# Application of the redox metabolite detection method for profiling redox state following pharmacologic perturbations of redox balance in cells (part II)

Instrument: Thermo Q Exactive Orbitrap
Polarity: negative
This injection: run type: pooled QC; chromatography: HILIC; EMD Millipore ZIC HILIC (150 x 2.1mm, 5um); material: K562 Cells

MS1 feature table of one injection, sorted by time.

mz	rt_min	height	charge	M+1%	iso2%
191.020	3.25	5.2e4	-	-	-
392.987	3.25	5.2e4	-	-	-
260.923	3.25	4.9e4	-	-	-
115.004	3.25	4.5e4	-	-	-
159.103	3.25	4.1e4	-	-	-
685.205	3.25	4.1e4	-	-	-
143.035	3.25	3.1e4	-	-	-
299.044	3.25	2.9e4	-	-	-
267.124	3.25	2.7e4	-	-	-
356.049	3.25	2.7e4	-	-	-
236.105	3.27	3.4e4	-	-	-
307.960	3.28	1.8e5	1	12	-
185.082	3.28	8.9e4	-	-	-
366.979	3.28	6.3e4	-	-	-
147.030	3.28	5.7e4	-	-	-
112.052	3.28	5.5e4	-	-	-
141.092	3.28	4.7e4	-	-	-
99.045	3.28	4.6e4	-	-	-
249.171	3.28	3.5e4	-	-	-
136.041	3.28	3.4e4	-	-	-
162.960	3.32	9.7e4	-	-	-
274.984	3.32	8.4e4	-	-	-
168.050	3.32	7.8e4	-	-	-
111.009	3.32	6.1e4	-	-	-
415.010	3.32	4.0e4	-	-	-
144.067	3.32	3.5e4	-	-	-
160.052	3.32	3.1e4	-	-	-
337.331	3.32	3.0e4	-	-	-
165.067	3.32	2.7e4	-	-	-
417.976	3.32	2.6e4	-	-	-
280.207	3.32	2.6e4	-	-	-
398.953	3.36	1.1e5	-	-	-
170.047	3.36	5.2e4	-	-	-
367.971	3.36	4.8e4	-	-	-
111.045	3.36	4.7e4	-	-	-
158.047	3.36	4.5e4	-	-	-
90.010	3.36	4.2e4	-	-	-
137.025	3.36	4.2e4	-	-	-
105.960	3.36	3.8e4	-	-	-
197.058	3.36	3.4e4	-	-	-
234.158	3.36	3.4e4	-	-	-
188.094	3.36	3.0e4	-	-	-
227.093	3.36	3.0e4	-	-	-
244.986	3.36	3.0e4	-	-	-
146.036	3.36	2.9e4	-	-	-
243.089	3.36	2.8e4	-	-	-
331.000	3.36	2.8e4	-	-	-
400.949	3.38	4.2e4	-	-	-
322.908	3.39	1.7e5	-	-	-
167.058	3.39	9.4e4	-	-	-
195.004	3.39	5.6e4	-	-	-
75.045	3.39	5.3e4	-	-	-
113.061	3.39	5.2e4	-	-	-
309.174	3.39	3.6e4	-	-	-
221.082	3.39	3.1e4	-	-	-
298.047	3.39	3.0e4	-	-	-
283.256	3.39	3.0e4	-	-	-
309.109	3.39	2.9e4	-	-	-
594.877	3.41	3.8e4	-	-	-
351.103	3.43	1.3e5	-	-	-
124.992	3.43	1.3e5	-	-	-
660.009	3.43	6.5e4	-	-	-
694.894	3.43	6.3e4	-	-	-
267.233	3.43	5.7e4	-	-	-
170.997	3.43	5.4e4	-	-	-
570.859	3.43	3.5e4	-	-	-
556.880	3.43	3.3e4	-	-	-
328.926	3.43	3.2e4	-	-	-
258.100	3.43	3.1e4	-	-	-
295.228	3.43	3.0e4	-	-	-
319.970	3.47	2.1e5	1	5	-
255.089	3.47	8.6e4	-	-	-
183.066	3.47	7.7e4	-	-	-
236.125	3.47	7.2e4	-	-	-
172.958	3.47	6.2e4	-	-	-
532.902	3.47	5.6e4	-	-	-
135.045	3.47	5.5e4	-	-	-
490.908	3.47	5.5e4	-	-	-
524.867	3.47	5.4e4	-	-	-
313.165	3.47	4.3e4	-	-	-
555.888	3.47	4.3e4	-	-	-
229.110	3.47	3.5e4	-	-	-
147.020	3.50	2.3e5	-	-	-
96.977	3.50	9.3e4	-	-	-
136.994	3.50	9.2e4	-	-	-
290.957	3.50	8.6e4	-	-	-
229.135	3.50	6.3e4	-	-	-
105.019	3.50	5.8e4	-	-	-
504.885	3.50	5.0e4	-	-	-
367.358	3.50	4.1e4	-	-	-
341.957	3.50	3.1e4	-	-	-
554.885	3.52	1.6e5	-	-	-
449.922	3.54	1.9e5	-	-	-
426.899	3.54	1.8e5	-	-	-
138.968	3.54	1.8e5	-	-	-
212.965	3.54	1.5e5	-	-	-
155.963	3.54	1.5e5	-	-	-
920.832	3.54	1.3e5	-	-	-
450.915	3.54	1.3e5	-	-	-
106.736	3.54	1.2e5	-	-	-
92.014	3.54	1.2e5	-	-	-
426.985	3.54	1.0e5	-	-	-
145.051	3.54	9.9e4	-	-	-
153.007	3.54	8.5e4	-	-	-
235.134	3.54	8.2e4	-	-	-
335.947	3.54	7.5e4	-	-	-
371.067	3.54	7.1e4	-	-	-
638.027	3.54	6.7e4	1	22	-
466.917	3.54	6.6e4	-	-	-
406.925	3.54	6.3e4	-	-	-
327.181	3.54	6.3e4	-	-	-
642.873	3.54	6.2e4	-	-	-
294.135	3.54	5.9e4	-	-	-
254.221	3.54	5.3e4	-	-	-
221.155	3.54	4.5e4	-	-	-
239.129	3.54	4.1e4	-	-	-
170.958	3.57	2.1e5	-	-	-
185.961	3.57	2.1e5	-	-	-
124.987	3.57	1.8e5	-	-	-
113.960	3.57	1.2e5	-	-	-
105.022	3.57	1.0e5	-	-	-
428.903	3.57	7.0e4	-	-	-
447.974	3.57	6.7e4	-	-	-
426.698	3.57	6.7e4	-	-	-
308.960	3.57	6.7e4	-	-	-
427.171	3.57	6.2e4	-	-	-
268.046	3.59	6.0e4	-	-	-
114.968	3.61	2.3e5	-	-	-
123.994	3.61	2.0e5	-	-	-
123.986	3.61	1.8e5	-	-	-
426.977	3.61	1.8e5	-	-	-
111.994	3.61	1.3e5	-	-	-
117.020	3.61	1.1e5	-	-	-
71.014	3.61	1.1e5	-	-	-
375.940	3.61	9.5e4	-	-	-
236.125	3.61	8.1e4	-	-	-
249.150	3.61	7.7e4	-	-	-
95.014	3.61	6.9e4	-	-	-
482.895	3.61	5.7e4	-	-	-
384.943	3.61	5.5e4	-	-	-
430.941	3.64	1.6e5	-	-	-
127.972	3.64	1.6e5	-	-	-
153.987	3.64	1.5e5	-	-	-
112.987	3.64	1.3e5	-	-	-
431.932	3.64	1.2e5	-	-	-
184.952	3.64	1.2e5	-	-	-
291.950	3.64	1.1e5	-	-	-
295.964	3.64	5.4e4	-	-	-
293.953	3.64	5.1e4	-	-	-
405.933	3.64	4.1e4	-	-	-
150.990	3.68	1.7e5	-	-	-
139.964	3.68	1.4e5	-	-	-
464.893	3.68	1.3e5	-	-	-
95.980	3.68	9.6e4	-	-	-
102.056	3.68	6.6e4	-	-	-
134.895	3.68	6.1e4	-	-	-
260.129	3.68	5.0e4	-	-	-
456.940	3.72	1.7e5	-	-	-
238.128	3.72	1.6e5	-	-	-
302.967	3.72	6.9e4	-	-	-
292.192	3.72	4.9e4	-	-	-
417.951	3.75	2.1e5	-	-	-
343.968	3.75	1.3e5	-	-	-
418.943	3.75	9.6e4	-	-	-
248.974	3.75	7.0e4	-	-	-
496.887	3.79	1.9e5	-	-	-
606.054	3.79	1.4e5	-	-	-
253.218	4.39	1.6e5	-	-	-
229.135	4.43	2.1e5	-	-	-
129.092	4.46	2.2e5	-	-	-
196.073	4.46	1.8e5	-	-	-
343.968	4.46	1.8e5	-	-	-
238.128	4.46	1.3e5	-	-	-
239.060	4.46	1.1e5	-	-	-
250.145	4.46	1.0e5	-	-	-
606.054	4.48	1.6e5	-	-	-
101.061	4.50	2.2e5	-	-	-
76.970	4.50	2.0e5	-	-	-
181.992	4.50	1.8e5	-	-	-
496.887	4.50	1.7e5	-	-	-
312.173	4.50	1.4e5	-	-	-
110.000	4.50	1.0e5	-	-	-
233.155	4.53	1.9e5	-	-	-
506.949	4.53	1.9e5	-	-	-
235.171	4.53	1.7e5	-	-	-
836.905	4.53	1.2e5	-	-	-
457.943	4.53	1.1e5	-	-	-
115.070	4.53	1.0e5	-	-	-
828.898	4.53	9.8e4	-	-	-
342.097	4.53	9.3e4	-	-	-
158.127	4.53	8.1e4	-	-	-
249.150	4.53	7.6e4	-	-	-
371.066	4.53	6.8e4	-	-	-
256.237	4.57	2.2e5	-	-	-
241.217	4.57	2.0e5	-	-	-
115.040	4.57	1.5e5	-	-	-
74.991	4.57	1.1e5	-	-	-
340.204	4.57	1.1e5	-	-	-
133.945	4.57	1.1e5	-	-	-
428.933	4.57	9.3e4	-	-	-
820.576	4.57	8.3e4	-	-	-
71.014	4.57	7.3e4	-	-	-
103.999	4.61	1.1e5	-	-	-
294.180	4.61	9.9e4	-	-	-
132.930	4.61	9.5e4	-	-	-
134.072	4.61	8.0e4	-	-	-
292.192	4.61	8.0e4	-	-	-
374.953	4.61	5.4e4	-	-	-
133.087	4.61	4.7e4	-	-	-
492.896	4.63	7.8e4	-	-	-
607.056	4.63	3.1e4	-	-	-
432.921	4.64	1.4e5	-	-	-
336.328	4.64	1.2e5	-	-	-
422.230	4.64	8.6e4	-	-	-
313.165	4.64	4.9e4	-	-	-
82.030	4.64	4.8e4	-	-	-
277.144	4.64	4.5e4	-	-	-
267.233	4.64	3.8e4	-	-	-
297.048	4.68	2.0e5	-	-	-
147.045	4.68	1.6e5	-	-	-
418.943	4.68	1.4e5	-	-	-
427.941	4.68	9.3e4	-	-	-
196.025	4.68	5.7e4	-	-	-
225.186	4.68	4.6e4	-	-	-
586.995	4.68	4.4e4	-	-	-
327.181	4.68	4.1e4	-	-	-
249.171	4.68	3.4e4	-	-	-
856.889	4.71	1.9e5	-	-	-
584.978	4.71	1.5e5	-	-	-
122.036	4.71	1.1e5	-	-	-
538.886	4.71	7.2e4	-	-	-
373.962	4.71	5.1e4	-	-	-
123.056	4.71	5.0e4	-	-	-
382.966	4.71	4.7e4	-	-	-
458.936	4.71	4.2e4	-	-	-
561.992	4.73	1.1e5	-	-	-
140.982	4.75	1.9e5	-	-	-
185.112	4.75	1.5e5	-	-	-
177.092	4.75	1.4e5	-	-	-
144.067	4.75	1.2e5	-	-	-
179.989	4.75	1.2e5	-	-	-
269.249	4.75	1.1e5	-	-	-
143.072	4.75	1.0e5	-	-	-
170.028	4.75	8.6e4	-	-	-
170.092	4.75	7.7e4	-	-	-
472.914	4.75	7.4e4	-	-	-
96.978	4.75	6.8e4	-	-	-
248.973	4.75	6.0e4	-	-	-
225.150	4.75	4.0e4	-	-	-
522.912	4.77	1.2e5	-	-	-
166.018	4.79	2.1e5	-	-	-
118.041	4.79	9.5e4	-	-	-
155.037	4.79	7.7e4	-	-	-
155.108	4.79	7.0e4	-	-	-
238.109	4.79	6.0e4	-	-	-
295.228	4.79	4.4e4	-	-	-
229.011	4.79	4.0e4	-	-	-
562.995	4.79	3.9e4	-	-	-
260.129	4.79	3.0e4	-	-	-
472.943	4.79	3.0e4	-	-	-
239.140	4.82	1.5e5	-	-	-
130.041	4.82	1.0e5	-	-	-
135.045	4.82	7.1e4	-	-	-
121.041	4.82	6.0e4	-	-	-
394.877	4.82	5.4e4	-	-	-
236.174	4.82	5.1e4	-	-	-
138.942	4.82	4.9e4	-	-	-
242.221	4.82	4.8e4	-	-	-
239.130	4.82	3.7e4	-	-	-
689.189	4.82	3.4e4	-	-	-
167.035	4.86	2.2e5	-	-	-
802.935	4.86	2.1e5	-	-	-
106.996	4.86	1.6e5	-	-	-
363.017	4.86	1.2e5	-	-	-
275.029	4.86	1.0e5	-	-	-
95.980	4.86	9.7e4	-	-	-
628.038	4.86	9.1e4	-	-	-
235.134	4.86	8.2e4	-	-	-
109.041	4.86	8.0e4	-	-	-
400.950	4.86	7.0e4	-	-	-
220.147	4.86	7.0e4	-	-	-
180.993	4.86	6.5e4	-	-	-
426.992	4.86	6.1e4	-	-	-
84.009	4.86	5.5e4	-	-	-
241.145	4.86	5.4e4	-	-	-
216.979	4.86	5.2e4	-	-	-
446.955	4.86	3.9e4	-	-	-
220.008	4.86	3.5e4	-	-	-
386.971	4.86	3.1e4	-	-	-
530.019	4.86	3.0e4	-	-	-
606.959	4.86	2.8e4	-	-	-
296.996	4.86	2.8e4	-	-	-
170.020	4.89	2.2e5	-	-	-
157.087	4.89	1.3e5	-	-	-
362.970	4.89	1.1e5	-	-	-
196.041	4.89	9.9e4	-	-	-
105.936	4.89	9.6e4	-	-	-
824.916	4.89	8.6e4	-	-	-
102.056	4.89	8.2e4	-	-	-
297.244	4.89	8.0e4	-	-	-
83.025	4.89	8.0e4	-	-	-
84.331	4.89	7.8e4	-	-	-
230.019	4.89	7.0e4	-	-	-
159.031	4.89	7.0e4	-	-	-
554.009	4.89	6.0e4	-	-	-
460.971	4.89	5.3e4	-	-	-
293.024	4.89	4.9e4	-	-	-
430.011	4.89	4.4e4	-	-	-
277.145	4.89	4.0e4	-	-	-
172.106	4.89	3.9e4	-	-	-
221.082	4.89	3.4e4	-	-	-
422.972	4.89	3.1e4	-	-	-
226.110	4.89	2.9e4	-	-	-
425.972	4.91	4.5e4	-	-	-
120.057	4.93	1.3e5	-	-	-
316.040	4.93	1.1e5	-	-	-
84.332	4.93	9.7e4	-	-	-
213.186	4.93	9.5e4	-	-	-
98.025	4.93	9.3e4	-	-	-
168.050	4.93	8.7e4	-	-	-
803.937	4.93	8.6e4	1	71	-
123.009	4.93	8.3e4	-	-	-
159.067	4.93	7.8e4	-	-	-
142.051	4.93	7.7e4	-	-	-
80.780	4.93	7.2e4	-	-	-
199.022	4.93	6.3e4	-	-	-
147.030	4.93	6.2e4	-	-	-
80.779	4.93	6.1e4	-	-	-
460.331	4.93	5.7e4	-	-	-
111.994	4.93	5.4e4	-	-	-
596.064	4.93	5.2e4	-	-	-
328.925	4.93	4.0e4	-	-	-
272.999	4.93	3.8e4	-	-	-
261.010	4.93	3.7e4	-	-	-
499.972	4.93	3.7e4	-	-	-
434.945	4.93	3.1e4	-	-	-
337.331	4.93	3.0e4	-	-	-
610.902	4.95	5.1e4	-	-	-
748.981	4.97	1.6e5	1	39	-
463.921	4.97	1.3e5	-	-	-
770.963	4.97	1.2e5	-	-	-
311.995	4.97	9.3e4	-	-	-
187.023	4.97	8.8e4	-	-	-
95.014	4.97	8.8e4	-	-	-
163.113	4.97	6.8e4	-	-	-
158.998	4.97	6.7e4	-	-	-
530.932	4.97	6.1e4	-	-	-
574.082	4.97	5.9e4	-	-	-
110.025	4.97	5.8e4	-	-	-
492.872	4.97	4.6e4	-	-	-
440.942	4.97	4.3e4	-	-	-
223.077	4.97	4.1e4	-	-	-
466.989	4.97	4.0e4	-	-	-
431.031	4.97	3.8e4	-	-	-
90.750	4.97	3.8e4	-	-	-
234.158	4.97	3.7e4	-	-	-
555.021	4.97	3.5e4	-	-	-
675.173	4.97	3.3e4	-	-	-
418.952	4.97	3.2e4	-	-	-
269.213	4.97	3.1e4	-	-	-
464.993	4.97	3.0e4	-	-	-
251.166	4.97	2.7e4	-	-	-
490.940	5.00	1.3e5	1	27	-
103.040	5.00	1.2e5	-	-	-
185.155	5.00	7.8e4	-	-	-
132.057	5.00	5.7e4	-	-	-
231.012	5.00	5.4e4	-	-	-
157.051	5.00	5.4e4	-	-	-
169.124	5.00	5.2e4	-	-	-
88.988	5.00	5.0e4	-	-	-
132.032	5.00	4.4e4	-	-	-
224.083	5.00	3.8e4	-	-	-
246.024	5.00	3.7e4	-	-	-
283.256	5.00	3.5e4	-	-	-
196.984	5.00	3.5e4	-	-	-
380.978	5.00	3.3e4	-	-	-
94.005	5.04	1.7e5	-	-	-
86.000	5.04	9.0e4	-	-	-
136.052	5.04	7.5e4	-	-	-
141.021	5.04	6.4e4	-	-	-
91.030	5.04	5.9e4	-	-	-
122.025	5.04	5.2e4	-	-	-
127.077	5.04	4.7e4	-	-	-
464.916	5.04	4.5e4	-	-	-
288.918	5.04	4.2e4	-	-	-
125.929	5.04	3.6e4	-	-	-
529.020	5.04	3.3e4	-	-	-
221.082	5.04	3.1e4	-	-	-
331.000	5.04	3.0e4	-	-	-
309.174	5.04	3.0e4	-	-	-
227.093	5.04	2.6e4	-	-	-
146.000	5.07	6.8e4	-	-	-
123.056	5.07	4.7e4	-	-	-
130.051	5.07	4.2e4	-	-	-
406.903	5.07	4.0e4	-	-	-
137.025	5.07	3.8e4	-	-	-
228.089	5.07	3.2e4	-	-	-
342.097	5.07	2.8e4	-	-	-
254.221	5.07	2.7e4	-	-	-
154.943	5.11	1.1e5	-	-	-
